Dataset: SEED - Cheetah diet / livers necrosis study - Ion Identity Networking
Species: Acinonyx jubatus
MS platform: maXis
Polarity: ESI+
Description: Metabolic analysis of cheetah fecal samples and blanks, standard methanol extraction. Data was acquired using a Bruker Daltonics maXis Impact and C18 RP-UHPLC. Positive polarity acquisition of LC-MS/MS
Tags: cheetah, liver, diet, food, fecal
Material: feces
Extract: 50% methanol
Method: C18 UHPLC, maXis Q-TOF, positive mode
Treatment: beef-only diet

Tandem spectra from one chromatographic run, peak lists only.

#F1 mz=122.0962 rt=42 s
m/z: 77.0392; Int: 43 | m/z: 79.0543; Int: 51 | m/z: 80.0571; Int: 4 | m/z: 95.0478; Int: 11 | m/z: 103.0534; Int: 100 | m/z: 104.0590; Int: 10 | m/z: 105.0449; Int: 27 | m/z: 105.0695; Int: 99 | m/z: 106.0732; Int: 17

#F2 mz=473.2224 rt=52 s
m/z: 116.0707; Int: 7 | m/z: 133.0683; Int: 4 | m/z: 195.0758; Int: 57 | m/z: 196.0797; Int: 4 | m/z: 213.0879; Int: 10 | m/z: 223.0708; Int: 100 | m/z: 224.0720; Int: 12 | m/z: 265.0054; Int: 4 | m/z: 294.1454; Int: 6 | m/z: 322.1374; Int: 11

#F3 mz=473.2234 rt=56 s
m/z: 116.0702; Int: 19 | m/z: 117.0765; Int: 5 | m/z: 187.1423; Int: 5 | m/z: 195.0766; Int: 58 | m/z: 213.0879; Int: 6 | m/z: 223.0712; Int: 100 | m/z: 224.0729; Int: 20 | m/z: 294.1463; Int: 14 | m/z: 322.1425; Int: 4 | m/z: 323.1421; Int: 4

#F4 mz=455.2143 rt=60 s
m/z: 116.0703; Int: 9 | m/z: 132.0659; Int: 6 | m/z: 195.0762; Int: 78 | m/z: 196.0813; Int: 11 | m/z: 213.0876; Int: 5 | m/z: 223.0706; Int: 100 | m/z: 224.0752; Int: 9 | m/z: 244.1303; Int: 6 | m/z: 294.1410; Int: 8 | m/z: 322.1389; Int: 10

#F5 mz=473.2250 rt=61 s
m/z: 116.0707; Int: 21 | m/z: 136.0624; Int: 4 | m/z: 195.0763; Int: 80 | m/z: 196.0770; Int: 6 | m/z: 223.0708; Int: 100 | m/z: 224.0743; Int: 14 | m/z: 232.1463; Int: 5 | m/z: 294.1451; Int: 12 | m/z: 295.1494; Int: 5 | m/z: 322.1363; Int: 9

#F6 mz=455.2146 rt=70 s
m/z: 116.0697; Int: 8 | m/z: 136.0607; Int: 3 | m/z: 195.0766; Int: 59 | m/z: 196.0798; Int: 10 | m/z: 213.0872; Int: 3 | m/z: 223.0708; Int: 100 | m/z: 224.0742; Int: 11 | m/z: 232.1444; Int: 5 | m/z: 294.1442; Int: 7 | m/z: 322.1389; Int: 9

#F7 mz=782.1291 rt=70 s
m/z: 144.0806; Int: 100 | m/z: 145.0835; Int: 10 | m/z: 161.1073; Int: 20 | m/z: 162.1100; Int: 3 | m/z: 622.0279; Int: 17 | m/z: 623.0353; Int: 2

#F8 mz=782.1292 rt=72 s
m/z: 144.0804; Int: 100 | m/z: 145.0835; Int: 13 | m/z: 146.0878; Int: 1 | m/z: 161.1073; Int: 18 | m/z: 162.1105; Int: 1 | m/z: 622.0278; Int: 19 | m/z: 623.0259; Int: 2

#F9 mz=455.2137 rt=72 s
m/z: 116.0709; Int: 12 | m/z: 122.0592; Int: 4 | m/z: 129.1035; Int: 3 | m/z: 195.0762; Int: 71 | m/z: 196.0814; Int: 9 | m/z: 223.0714; Int: 100 | m/z: 224.0729; Int: 16 | m/z: 294.1447; Int: 11 | m/z: 322.1382; Int: 10 | m/z: 323.1443; Int: 3

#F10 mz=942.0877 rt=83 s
m/z: 159.0275; Int: 100 | m/z: 160.0284; Int: 3 | m/z: 321.0634; Int: 86 | m/z: 322.0666; Int: 13 | m/z: 323.0584; Int: 8 | m/z: 339.0767; Int: 3

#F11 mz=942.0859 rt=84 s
m/z: 159.0271; Int: 76 | m/z: 160.0267; Int: 4 | m/z: 163.0439; Int: 3 | m/z: 321.0623; Int: 100 | m/z: 322.0633; Int: 11 | m/z: 323.0626; Int: 9

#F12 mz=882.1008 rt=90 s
m/z: 261.0285; Int: 3 | m/z: 261.0765; Int: 100 | m/z: 262.0789; Int: 10 | m/z: 263.0727; Int: 6 | m/z: 264.0699; Int: 3 | m/z: 644.0154; Int: 13 | m/z: 645.0108; Int: 2

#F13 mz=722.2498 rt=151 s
m/z: 133.0499; Int: 6 | m/z: 177.0544; Int: 100 | m/z: 178.0571; Int: 8 | m/z: 291.0842; Int: 5 | m/z: 309.0973; Int: 47 | m/z: 310.0971; Int: 6 | m/z: 441.1410; Int: 11 | m/z: 442.1365; Int: 5 | m/z: 573.1818; Int: 8 | m/z: 590.1998; Int: 5

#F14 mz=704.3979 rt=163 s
m/z: 345.1922; Int: 26 | m/z: 373.1866; Int: 71 | m/z: 374.1937; Int: 17 | m/z: 444.2619; Int: 78 | m/z: 445.2639; Int: 18 | m/z: 472.2564; Int: 100 | m/z: 473.2606; Int: 24 | m/z: 490.2644; Int: 20 | m/z: 571.3229; Int: 40 | m/z: 572.3281; Int: 15

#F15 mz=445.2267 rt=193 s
m/z: 86.0967; Int: 10 | m/z: 184.0901; Int: 53 | m/z: 185.0964; Int: 24 | m/z: 186.0993; Int: 8 | m/z: 188.1075; Int: 15 | m/z: 202.1229; Int: 9 | m/z: 216.1382; Int: 100 | m/z: 217.1401; Int: 22 | m/z: 342.1615; Int: 7 | m/z: 401.2391; Int: 25

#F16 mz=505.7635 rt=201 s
m/z: 86.0961; Int: 6 | m/z: 120.0793; Int: 17 | m/z: 129.1021; Int: 3 | m/z: 185.1639; Int: 6 | m/z: 215.1396; Int: 4 | m/z: 255.0647; Int: 100 | m/z: 256.0690; Int: 16 | m/z: 257.0735; Int: 5 | m/z: 267.1466; Int: 3 | m/z: 373.2022; Int: 4

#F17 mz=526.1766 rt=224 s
m/z: 387.1862; Int: 9 | m/z: 405.1911; Int: 8 | m/z: 423.2050; Int: 6 | m/z: 485.1495; Int: 58 | m/z: 486.1547; Int: 13 | m/z: 487.1502; Int: 4 | m/z: 503.1615; Int: 100 | m/z: 504.1635; Int: 32 | m/z: 505.1664; Int: 8 | m/z: 521.1703; Int: 6

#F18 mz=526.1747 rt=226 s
m/z: 148.0051; Int: 7 | m/z: 405.2046; Int: 8 | m/z: 411.2000; Int: 10 | m/z: 423.2036; Int: 7 | m/z: 485.1501; Int: 59 | m/z: 486.1477; Int: 15 | m/z: 503.1599; Int: 100 | m/z: 504.1612; Int: 29 | m/z: 505.1649; Int: 15 | m/z: 521.1718; Int: 10

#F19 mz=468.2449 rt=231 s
m/z: 110.0697; Int: 5 | m/z: 120.0799; Int: 5 | m/z: 212.1288; Int: 3 | m/z: 271.1448; Int: 4 | m/z: 285.1576; Int: 26 | m/z: 343.1610; Int: 16 | m/z: 344.1694; Int: 100 | m/z: 345.1742; Int: 24 | m/z: 346.1772; Int: 5 | m/z: 468.2418; Int: 4

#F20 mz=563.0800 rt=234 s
m/z: 149.0218; Int: 31 | m/z: 153.0163; Int: 100 | m/z: 162.0657; Int: 17 | m/z: 163.0718; Int: 16 | m/z: 167.0329; Int: 32 | m/z: 195.0268; Int: 67 | m/z: 257.0420; Int: 57 | m/z: 271.0941; Int: 19 | m/z: 437.1190; Int: 64 | m/z: 465.1114; Int: 16

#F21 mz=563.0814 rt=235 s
m/z: 147.0423; Int: 17 | m/z: 149.0211; Int: 43 | m/z: 153.0166; Int: 100 | m/z: 162.0655; Int: 24 | m/z: 167.0325; Int: 47 | m/z: 195.0268; Int: 60 | m/z: 257.0422; Int: 45 | m/z: 271.0950; Int: 17 | m/z: 437.1205; Int: 67 | m/z: 438.1201; Int: 20

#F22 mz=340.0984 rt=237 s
m/z: 209.0611; Int: 8 | m/z: 244.0297; Int: 11 | m/z: 246.0289; Int: 11 | m/z: 290.1037; Int: 5 | m/z: 304.1230; Int: 7 | m/z: 305.1283; Int: 52 | m/z: 306.1309; Int: 6 | m/z: 309.0540; Int: 5 | m/z: 325.0779; Int: 7 | m/z: 340.0975; Int: 100

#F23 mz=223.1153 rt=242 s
m/z: 126.0234; Int: 17 | m/z: 127.0303; Int: 21 | m/z: 145.0878; Int: 10 | m/z: 173.0815; Int: 12 | m/z: 174.0888; Int: 100 | m/z: 185.0969; Int: 17 | m/z: 188.1058; Int: 25 | m/z: 202.1199; Int: 90 | m/z: 203.1263; Int: 23 | m/z: 220.0766; Int: 13

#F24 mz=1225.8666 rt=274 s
m/z: 355.2615; Int: 60 | m/z: 356.2652; Int: 15 | m/z: 373.2719; Int: 100 | m/z: 374.2752; Int: 27 | m/z: 375.2780; Int: 4 | m/z: 391.2819; Int: 15 | m/z: 392.2858; Int: 4 | m/z: 799.5671; Int: 5 | m/z: 817.5788; Int: 6 | m/z: 818.5814; Int: 3

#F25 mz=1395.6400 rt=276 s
m/z: 109.0281; Int: 41 | m/z: 163.0593; Int: 23 | m/z: 169.0486; Int: 100 | m/z: 229.0702; Int: 45 | m/z: 289.0901; Int: 67 | m/z: 421.1326; Int: 13 | m/z: 421.3450; Int: 27 | m/z: 439.3558; Int: 41 | m/z: 440.3587; Int: 13 | m/z: 457.3641; Int: 34

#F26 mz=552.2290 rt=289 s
m/z: 395.2254; Int: 70 | m/z: 396.2277; Int: 22 | m/z: 411.2141; Int: 15 | m/z: 413.2343; Int: 100 | m/z: 414.2398; Int: 24 | m/z: 431.2470; Int: 35 | m/z: 493.1915; Int: 94 | m/z: 494.1960; Int: 26 | m/z: 511.2021; Int: 57 | m/z: 512.2042; Int: 16

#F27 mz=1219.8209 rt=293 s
m/z: 335.2381; Int: 10 | m/z: 353.2460; Int: 66 | m/z: 354.2506; Int: 16 | m/z: 371.2576; Int: 42 | m/z: 389.2684; Int: 95 | m/z: 390.2712; Int: 25 | m/z: 407.2782; Int: 100 | m/z: 408.2814; Int: 25 | m/z: 813.5478; Int: 17 | m/z: 814.5523; Int: 10

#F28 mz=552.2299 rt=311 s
m/z: 395.2261; Int: 73 | m/z: 396.2307; Int: 24 | m/z: 413.2372; Int: 100 | m/z: 414.2422; Int: 27 | m/z: 431.2493; Int: 36 | m/z: 493.1911; Int: 79 | m/z: 494.1960; Int: 31 | m/z: 511.2038; Int: 98 | m/z: 512.2075; Int: 26 | m/z: 529.2128; Int: 81

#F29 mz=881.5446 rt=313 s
m/z: 337.2530; Int: 4 | m/z: 339.2674; Int: 5 | m/z: 355.2630; Int: 100 | m/z: 356.2662; Int: 27 | m/z: 357.2783; Int: 53 | m/z: 358.2823; Int: 14 | m/z: 373.2733; Int: 72 | m/z: 374.2770; Int: 20 | m/z: 375.2834; Int: 4 | m/z: 391.2838; Int: 4

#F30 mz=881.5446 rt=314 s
m/z: 337.2528; Int: 4 | m/z: 339.2682; Int: 6 | m/z: 355.2630; Int: 100 | m/z: 356.2674; Int: 26 | m/z: 357.2791; Int: 54 | m/z: 358.2806; Int: 12 | m/z: 373.2735; Int: 68 | m/z: 374.2762; Int: 17 | m/z: 375.2838; Int: 3 | m/z: 391.2827; Int: 4

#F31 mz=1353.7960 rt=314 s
m/z: 355.2639; Int: 58 | m/z: 356.2678; Int: 17 | m/z: 357.2791; Int: 64 | m/z: 358.2832; Int: 14 | m/z: 373.2734; Int: 100 | m/z: 374.2770; Int: 30 | m/z: 783.5771; Int: 21 | m/z: 784.5751; Int: 14 | m/z: 801.5905; Int: 14 | m/z: 885.4805; Int: 14

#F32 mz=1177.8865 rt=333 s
m/z: 243.2106; Int: 2 | m/z: 339.2686; Int: 5 | m/z: 340.2720; Int: 1 | m/z: 357.2789; Int: 100 | m/z: 358.2824; Int: 26 | m/z: 359.2857; Int: 3 | m/z: 375.2894; Int: 28 | m/z: 376.2925; Int: 8 | m/z: 377.2961; Int: 1 | m/z: 749.5707; Int: 2

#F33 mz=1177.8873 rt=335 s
m/z: 195.1368; Int: 1 | m/z: 243.2112; Int: 1 | m/z: 321.2575; Int: 1 | m/z: 339.2690; Int: 5 | m/z: 340.2719; Int: 1 | m/z: 357.2791; Int: 100 | m/z: 358.2825; Int: 25 | m/z: 359.2863; Int: 3 | m/z: 375.2893; Int: 25 | m/z: 376.2929; Int: 7

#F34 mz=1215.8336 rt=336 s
m/z: 431.2469; Int: 2 | m/z: 805.5308; Int: 5 | m/z: 806.5349; Int: 3 | m/z: 823.5402; Int: 100 | m/z: 824.5438; Int: 50 | m/z: 825.5460; Int: 15 | m/z: 826.5474; Int: 3 | m/z: 841.5505; Int: 3 | m/z: 842.5545; Int: 2 | m/z: 1215.8341; Int: 2

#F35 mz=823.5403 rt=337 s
m/z: 413.2396; Int: 10 | m/z: 429.2395; Int: 17 | m/z: 431.2486; Int: 30 | m/z: 435.2452; Int: 12 | m/z: 449.2567; Int: 22 | m/z: 465.2528; Int: 24 | m/z: 805.5230; Int: 21 | m/z: 806.5358; Int: 9 | m/z: 821.5246; Int: 71 | m/z: 823.5414; Int: 100

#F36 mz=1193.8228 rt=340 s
m/z: 413.2670; Int: 100 | m/z: 414.2709; Int: 27 | m/z: 415.2732; Int: 4 | m/z: 431.2770; Int: 3 | m/z: 803.5438; Int: 12 | m/z: 804.5472; Int: 6 | m/z: 805.5523; Int: 2

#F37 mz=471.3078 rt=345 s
m/z: 109.1001; Int: 5 | m/z: 349.2741; Int: 9 | m/z: 411.2206; Int: 13 | m/z: 413.2740; Int: 8 | m/z: 429.2295; Int: 11 | m/z: 435.2472; Int: 17 | m/z: 447.2391; Int: 20 | m/z: 471.3080; Int: 100

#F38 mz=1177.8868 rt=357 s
m/z: 339.2686; Int: 7 | m/z: 357.2793; Int: 100 | m/z: 358.2824; Int: 33 | m/z: 359.2856; Int: 4 | m/z: 375.2894; Int: 23 | m/z: 376.2928; Int: 6 | m/z: 767.5823; Int: 4 | m/z: 785.5933; Int: 20 | m/z: 786.5965; Int: 11 | m/z: 787.6005; Int: 3

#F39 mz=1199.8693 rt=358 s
m/z: 357.2791; Int: 2 | m/z: 415.2826; Int: 100 | m/z: 416.2860; Int: 26 | m/z: 417.2889; Int: 4 | m/z: 433.2927; Int: 13 | m/z: 434.2968; Int: 3 | m/z: 608.4199; Int: 2 | m/z: 807.5757; Int: 19 | m/z: 808.5790; Int: 10 | m/z: 809.5820; Int: 3

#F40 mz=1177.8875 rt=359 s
m/z: 339.2684; Int: 7 | m/z: 357.2792; Int: 100 | m/z: 358.2825; Int: 31 | m/z: 359.2853; Int: 4 | m/z: 375.2893; Int: 22 | m/z: 376.2927; Int: 6 | m/z: 393.3000; Int: 3 | m/z: 767.5828; Int: 3 | m/z: 785.5927; Int: 17 | m/z: 786.5961; Int: 9

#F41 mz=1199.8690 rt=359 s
m/z: 357.2787; Int: 2 | m/z: 413.2660; Int: 5 | m/z: 415.2823; Int: 100 | m/z: 416.2857; Int: 26 | m/z: 417.2889; Int: 4 | m/z: 433.2927; Int: 13 | m/z: 434.2959; Int: 3 | m/z: 807.5748; Int: 18 | m/z: 808.5780; Int: 10 | m/z: 809.5810; Int: 3

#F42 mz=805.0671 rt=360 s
m/z: 357.2787; Int: 28 | m/z: 358.2820; Int: 8 | m/z: 413.2663; Int: 41 | m/z: 414.2696; Int: 12 | m/z: 415.2820; Int: 100 | m/z: 416.2853; Int: 19 | m/z: 433.2925; Int: 13 | m/z: 434.2973; Int: 3 | m/z: 608.4183; Int: 4 | m/z: 608.9216; Int: 3

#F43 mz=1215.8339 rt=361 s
m/z: 431.2524; Int: 6 | m/z: 447.2428; Int: 4 | m/z: 626.8892; Int: 3 | m/z: 627.3940; Int: 4 | m/z: 821.5253; Int: 29 | m/z: 822.5277; Int: 17 | m/z: 823.5399; Int: 100 | m/z: 824.5425; Int: 48 | m/z: 825.5434; Int: 13 | m/z: 826.5492; Int: 3

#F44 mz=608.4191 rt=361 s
m/z: 247.1686; Int: 9 | m/z: 357.2782; Int: 100 | m/z: 358.2804; Int: 30 | m/z: 429.2316; Int: 22 | m/z: 431.2481; Int: 30 | m/z: 447.2412; Int: 26 | m/z: 448.2497; Int: 10 | m/z: 449.2562; Int: 30 | m/z: 465.2534; Int: 10 | m/z: 467.2679; Int: 12

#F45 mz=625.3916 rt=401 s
m/z: 393.9702; Int: 3 | m/z: 455.9897; Int: 3 | m/z: 475.9946; Int: 3 | m/z: 477.9903; Int: 4 | m/z: 540.0069; Int: 11 | m/z: 541.0079; Int: 3 | m/z: 558.0184; Int: 4 | m/z: 622.0292; Int: 100 | m/z: 623.0305; Int: 25 | m/z: 625.3937; Int: 4

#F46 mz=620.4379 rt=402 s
m/z: 331.9522; Int: 10 | m/z: 393.9710; Int: 16 | m/z: 413.9789; Int: 12 | m/z: 415.9731; Int: 12 | m/z: 455.9887; Int: 16 | m/z: 475.9980; Int: 19 | m/z: 477.9897; Int: 34 | m/z: 540.0063; Int: 100 | m/z: 541.0118; Int: 10 | m/z: 558.0179; Int: 28

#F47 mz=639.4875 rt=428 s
m/z: 321.2114; Int: 22 | m/z: 322.2151; Int: 4 | m/z: 339.2201; Int: 89 | m/z: 340.2237; Int: 19 | m/z: 341.2219; Int: 3 | m/z: 357.2308; Int: 100 | m/z: 358.2359; Int: 25 | m/z: 375.2415; Int: 45 | m/z: 376.2439; Int: 10 | m/z: 639.4886; Int: 31

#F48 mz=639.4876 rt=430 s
m/z: 321.2091; Int: 24 | m/z: 322.2073; Int: 3 | m/z: 339.2193; Int: 69 | m/z: 340.2247; Int: 15 | m/z: 357.2316; Int: 100 | m/z: 358.2359; Int: 18 | m/z: 375.2399; Int: 39 | m/z: 376.2435; Int: 8 | m/z: 377.2525; Int: 3 | m/z: 639.4877; Int: 28

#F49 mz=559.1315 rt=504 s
m/z: 223.0625; Int: 9 | m/z: 224.0646; Int: 4 | m/z: 225.0518; Int: 6 | m/z: 268.9960; Int: 3 | m/z: 287.0074; Int: 5 | m/z: 300.0626; Int: 3 | m/z: 355.0700; Int: 3 | m/z: 357.0677; Int: 12 | m/z: 358.0675; Int: 5 | m/z: 559.1299; Int: 100

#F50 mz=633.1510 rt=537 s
m/z: 223.0622; Int: 8 | m/z: 225.0605; Int: 6 | m/z: 287.0086; Int: 6 | m/z: 299.0609; Int: 6 | m/z: 301.0620; Int: 5 | m/z: 355.0692; Int: 13 | m/z: 356.0681; Int: 9 | m/z: 357.0684; Int: 19 | m/z: 373.0991; Int: 6 | m/z: 633.1503; Int: 100

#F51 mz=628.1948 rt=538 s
m/z: 223.0632; Int: 54 | m/z: 225.0438; Int: 21 | m/z: 281.0512; Int: 21 | m/z: 285.0092; Int: 32 | m/z: 299.0626; Int: 32 | m/z: 355.0699; Int: 100 | m/z: 356.0708; Int: 32 | m/z: 357.0698; Int: 23 | m/z: 359.0280; Int: 19 | m/z: 371.0999; Int: 24

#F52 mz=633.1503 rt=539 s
m/z: 223.0630; Int: 5 | m/z: 225.0459; Int: 5 | m/z: 285.0088; Int: 4 | m/z: 287.0083; Int: 4 | m/z: 299.0612; Int: 6 | m/z: 301.0612; Int: 5 | m/z: 355.0714; Int: 8 | m/z: 356.0710; Int: 10 | m/z: 357.0678; Int: 14 | m/z: 633.1510; Int: 100

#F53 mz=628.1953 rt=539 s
m/z: 223.0631; Int: 61 | m/z: 225.0432; Int: 22 | m/z: 281.0519; Int: 24 | m/z: 285.0095; Int: 31 | m/z: 299.0620; Int: 43 | m/z: 355.0691; Int: 100 | m/z: 356.0709; Int: 40 | m/z: 357.0655; Int: 21 | m/z: 359.0266; Int: 19 | m/z: 371.1000; Int: 20

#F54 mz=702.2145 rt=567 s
m/z: 223.0630; Int: 38 | m/z: 281.0496; Int: 19 | m/z: 285.0114; Int: 27 | m/z: 299.0623; Int: 36 | m/z: 341.0189; Int: 20 | m/z: 355.0702; Int: 100 | m/z: 356.0688; Int: 34 | m/z: 359.0288; Int: 38 | m/z: 371.1015; Int: 27 | m/z: 429.0876; Int: 26

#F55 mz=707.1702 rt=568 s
m/z: 223.0626; Int: 4 | m/z: 285.0116; Int: 4 | m/z: 299.0644; Int: 6 | m/z: 300.0644; Int: 4 | m/z: 343.0162; Int: 4 | m/z: 355.0690; Int: 7 | m/z: 356.0727; Int: 7 | m/z: 357.0678; Int: 13 | m/z: 373.0989; Int: 5 | m/z: 707.1688; Int: 100

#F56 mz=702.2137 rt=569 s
m/z: 223.0637; Int: 36 | m/z: 281.0509; Int: 21 | m/z: 285.0106; Int: 34 | m/z: 299.0617; Int: 34 | m/z: 355.0703; Int: 100 | m/z: 356.0703; Int: 35 | m/z: 357.0692; Int: 19 | m/z: 359.0276; Int: 35 | m/z: 371.0995; Int: 25 | m/z: 429.0877; Int: 19

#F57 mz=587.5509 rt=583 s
m/z: 558.0136; Int: 1 | m/z: 587.5488; Int: 100

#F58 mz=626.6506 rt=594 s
m/z: 190.9031; Int: 5 | m/z: 394.9739; Int: 6 | m/z: 475.9963; Int: 5 | m/z: 540.0052; Int: 5 | m/z: 541.0093; Int: 12 | m/z: 542.0100; Int: 8 | m/z: 559.0181; Int: 7 | m/z: 623.0309; Int: 100 | m/z: 624.0339; Int: 72 | m/z: 625.0312; Int: 5

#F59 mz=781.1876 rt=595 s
m/z: 223.0627; Int: 9 | m/z: 299.0613; Int: 10 | m/z: 355.0704; Int: 18 | m/z: 356.0696; Int: 13 | m/z: 357.0677; Int: 18 | m/z: 358.0672; Int: 6 | m/z: 359.0289; Int: 7 | m/z: 361.0269; Int: 6 | m/z: 373.0972; Int: 7 | m/z: 781.1887; Int: 100

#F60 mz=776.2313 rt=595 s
m/z: 223.0637; Int: 27 | m/z: 285.0088; Int: 18 | m/z: 299.0602; Int: 37 | m/z: 341.0173; Int: 17 | m/z: 355.0695; Int: 100 | m/z: 356.0702; Int: 30 | m/z: 357.0679; Int: 23 | m/z: 359.0285; Int: 32 | m/z: 371.1012; Int: 27 | m/z: 429.0887; Int: 21

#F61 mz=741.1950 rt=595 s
m/z: 149.0442; Int: 34 | m/z: 167.0551; Int: 24 | m/z: 239.0941; Int: 27 | m/z: 281.0509; Int: 50 | m/z: 299.0615; Int: 100 | m/z: 300.0617; Int: 27 | m/z: 341.0184; Int: 30 | m/z: 355.0698; Int: 22 | m/z: 359.0295; Int: 51 | m/z: 415.0357; Int: 32

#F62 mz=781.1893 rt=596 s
m/z: 223.0636; Int: 8 | m/z: 299.0622; Int: 13 | m/z: 301.0588; Int: 8 | m/z: 355.0717; Int: 16 | m/z: 356.0691; Int: 16 | m/z: 357.0663; Int: 19 | m/z: 358.0681; Int: 6 | m/z: 359.0318; Int: 9 | m/z: 361.0331; Int: 7 | m/z: 781.1888; Int: 100

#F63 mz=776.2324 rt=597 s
m/z: 223.0633; Int: 33 | m/z: 281.0502; Int: 21 | m/z: 299.0617; Int: 37 | m/z: 341.0188; Int: 14 | m/z: 355.0703; Int: 100 | m/z: 356.0695; Int: 34 | m/z: 357.0691; Int: 21 | m/z: 359.0289; Int: 33 | m/z: 371.0996; Int: 28 | m/z: 429.0887; Int: 25

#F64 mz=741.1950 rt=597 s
m/z: 149.0446; Int: 34 | m/z: 167.0553; Int: 30 | m/z: 225.0418; Int: 23 | m/z: 281.0510; Int: 52 | m/z: 299.0612; Int: 100 | m/z: 300.0625; Int: 25 | m/z: 341.0187; Int: 27 | m/z: 355.0689; Int: 27 | m/z: 359.0286; Int: 53 | m/z: 415.0368; Int: 29

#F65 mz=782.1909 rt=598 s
m/z: 190.9008; Int: 6 | m/z: 300.0650; Int: 7 | m/z: 343.0119; Int: 8 | m/z: 354.0912; Int: 6 | m/z: 355.0680; Int: 9 | m/z: 356.0758; Int: 9 | m/z: 357.0681; Int: 16 | m/z: 373.0906; Int: 9 | m/z: 431.0878; Int: 6 | m/z: 782.1878; Int: 100

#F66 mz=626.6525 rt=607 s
m/z: 190.9002; Int: 11 | m/z: 355.0725; Int: 6 | m/z: 477.9927; Int: 5 | m/z: 541.0131; Int: 16 | m/z: 542.0054; Int: 7 | m/z: 559.0187; Int: 7 | m/z: 560.0244; Int: 5 | m/z: 623.0324; Int: 100 | m/z: 624.0344; Int: 84 | m/z: 625.0328; Int: 8

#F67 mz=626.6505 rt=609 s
m/z: 190.8996; Int: 10 | m/z: 223.0620; Int: 7 | m/z: 355.0669; Int: 8 | m/z: 476.9998; Int: 8 | m/z: 477.9864; Int: 6 | m/z: 478.9895; Int: 7 | m/z: 541.0080; Int: 14 | m/z: 623.0301; Int: 100 | m/z: 624.0340; Int: 78 | m/z: 625.0345; Int: 8

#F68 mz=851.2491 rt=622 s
m/z: 223.0630; Int: 22 | m/z: 299.0622; Int: 25 | m/z: 355.0693; Int: 100 | m/z: 356.0687; Int: 31 | m/z: 357.0679; Int: 18 | m/z: 359.0290; Int: 26 | m/z: 371.1006; Int: 45 | m/z: 372.1026; Int: 14 | m/z: 429.0868; Int: 21 | m/z: 445.1195; Int: 13

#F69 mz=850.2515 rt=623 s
m/z: 223.0630; Int: 21 | m/z: 281.0516; Int: 17 | m/z: 285.0089; Int: 15 | m/z: 299.0613; Int: 29 | m/z: 355.0698; Int: 100 | m/z: 356.0707; Int: 30 | m/z: 357.0681; Int: 20 | m/z: 359.0280; Int: 27 | m/z: 371.0998; Int: 37 | m/z: 429.0882; Int: 26

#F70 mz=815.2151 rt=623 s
m/z: 149.0445; Int: 21 | m/z: 221.0841; Int: 22 | m/z: 239.0947; Int: 38 | m/z: 281.0499; Int: 31 | m/z: 285.0087; Int: 25 | m/z: 299.0621; Int: 49 | m/z: 355.0692; Int: 100 | m/z: 356.0708; Int: 37 | m/z: 357.0676; Int: 20 | m/z: 359.0289; Int: 21

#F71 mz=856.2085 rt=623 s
m/z: 299.0619; Int: 12 | m/z: 355.0710; Int: 41 | m/z: 356.0707; Int: 36 | m/z: 357.0697; Int: 39 | m/z: 358.0663; Int: 15 | m/z: 359.0308; Int: 17 | m/z: 361.0259; Int: 13 | m/z: 371.1007; Int: 12 | m/z: 373.0998; Int: 13 | m/z: 856.2088; Int: 100

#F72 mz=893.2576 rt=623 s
m/z: 223.0637; Int: 14 | m/z: 285.0114; Int: 16 | m/z: 299.0639; Int: 37 | m/z: 355.0693; Int: 100 | m/z: 356.0703; Int: 42 | m/z: 357.0688; Int: 22 | m/z: 359.0298; Int: 25 | m/z: 371.1031; Int: 24 | m/z: 429.0907; Int: 20 | m/z: 430.0879; Int: 14

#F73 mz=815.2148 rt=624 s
m/z: 221.0834; Int: 38 | m/z: 225.0421; Int: 29 | m/z: 239.0937; Int: 46 | m/z: 281.0486; Int: 39 | m/z: 299.0615; Int: 67 | m/z: 300.0628; Int: 26 | m/z: 355.0685; Int: 100 | m/z: 356.0699; Int: 38 | m/z: 357.0704; Int: 28 | m/z: 359.0270; Int: 25

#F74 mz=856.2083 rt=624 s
m/z: 301.0580; Int: 28 | m/z: 343.0175; Int: 22 | m/z: 355.0697; Int: 53 | m/z: 356.0684; Int: 38 | m/z: 357.0683; Int: 82 | m/z: 358.0694; Int: 23 | m/z: 359.0268; Int: 25 | m/z: 361.0287; Int: 30 | m/z: 373.0990; Int: 22 | m/z: 856.2073; Int: 100

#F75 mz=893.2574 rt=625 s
m/z: 223.0622; Int: 24 | m/z: 281.0508; Int: 18 | m/z: 299.0612; Int: 31 | m/z: 341.0204; Int: 14 | m/z: 355.0708; Int: 100 | m/z: 356.0682; Int: 38 | m/z: 359.0276; Int: 19 | m/z: 360.0263; Int: 17 | m/z: 371.1014; Int: 39 | m/z: 429.0876; Int: 38

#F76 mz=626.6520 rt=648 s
m/z: 355.0691; Int: 7 | m/z: 456.9911; Int: 5 | m/z: 478.9908; Int: 6 | m/z: 540.0154; Int: 6 | m/z: 541.0104; Int: 22 | m/z: 542.0163; Int: 6 | m/z: 559.0214; Int: 7 | m/z: 623.0325; Int: 100 | m/z: 624.0324; Int: 79 | m/z: 625.0386; Int: 9

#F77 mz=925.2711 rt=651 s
m/z: 223.0639; Int: 17 | m/z: 299.0619; Int: 27 | m/z: 355.0700; Int: 100 | m/z: 356.0700; Int: 26 | m/z: 357.0683; Int: 20 | m/z: 359.0283; Int: 31 | m/z: 371.1018; Int: 48 | m/z: 372.1013; Int: 15 | m/z: 429.0886; Int: 34 | m/z: 430.0898; Int: 16

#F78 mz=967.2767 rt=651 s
m/z: 299.0621; Int: 25 | m/z: 341.0157; Int: 14 | m/z: 355.0692; Int: 100 | m/z: 356.0709; Int: 29 | m/z: 357.0642; Int: 16 | m/z: 359.0297; Int: 29 | m/z: 371.1007; Int: 40 | m/z: 429.0905; Int: 38 | m/z: 430.0890; Int: 21 | m/z: 445.1179; Int: 14

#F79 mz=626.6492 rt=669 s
m/z: 223.0619; Int: 11 | m/z: 299.0586; Int: 12 | m/z: 355.0711; Int: 11 | m/z: 356.0722; Int: 11 | m/z: 359.0285; Int: 13 | m/z: 541.0091; Int: 12 | m/z: 542.0092; Int: 11 | m/z: 623.0326; Int: 100 | m/z: 624.0331; Int: 70 | m/z: 625.0428; Int: 15

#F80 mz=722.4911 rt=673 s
m/z: 495.2659; Int: 21 | m/z: 496.2693; Int: 11 | m/z: 551.3294; Int: 25 | m/z: 552.3325; Int: 10 | m/z: 607.3917; Int: 22 | m/z: 608.3964; Int: 11 | m/z: 663.4526; Int: 20 | m/z: 664.4572; Int: 11 | m/z: 685.4351; Int: 100 | m/z: 686.4391; Int: 31

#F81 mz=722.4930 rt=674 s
m/z: 495.2670; Int: 19 | m/z: 496.2713; Int: 7 | m/z: 551.3284; Int: 26 | m/z: 552.3325; Int: 8 | m/z: 607.3937; Int: 19 | m/z: 608.3943; Int: 10 | m/z: 663.4527; Int: 16 | m/z: 664.4573; Int: 7 | m/z: 685.4362; Int: 100 | m/z: 686.4412; Int: 30

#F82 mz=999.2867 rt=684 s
m/z: 299.0588; Int: 29 | m/z: 355.0701; Int: 100 | m/z: 356.0699; Int: 31 | m/z: 357.0660; Int: 31 | m/z: 359.0233; Int: 24 | m/z: 371.1015; Int: 48 | m/z: 372.1026; Int: 17 | m/z: 429.0906; Int: 42 | m/z: 430.0908; Int: 16 | m/z: 445.1213; Int: 19

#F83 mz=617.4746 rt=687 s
m/z: 393.9732; Int: 7 | m/z: 395.9616; Int: 4 | m/z: 413.9736; Int: 6 | m/z: 415.9706; Int: 6 | m/z: 455.9914; Int: 5 | m/z: 477.9846; Int: 12 | m/z: 540.0042; Int: 33 | m/z: 558.0123; Int: 6 | m/z: 559.5178; Int: 100 | m/z: 560.5240; Int: 30

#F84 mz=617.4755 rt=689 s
m/z: 331.9592; Int: 5 | m/z: 393.9639; Int: 6 | m/z: 455.9834; Int: 8 | m/z: 477.9914; Int: 17 | m/z: 540.0081; Int: 35 | m/z: 558.0139; Int: 9 | m/z: 559.5189; Int: 100 | m/z: 560.5211; Int: 38 | m/z: 561.5215; Int: 6 | m/z: 615.5862; Int: 7
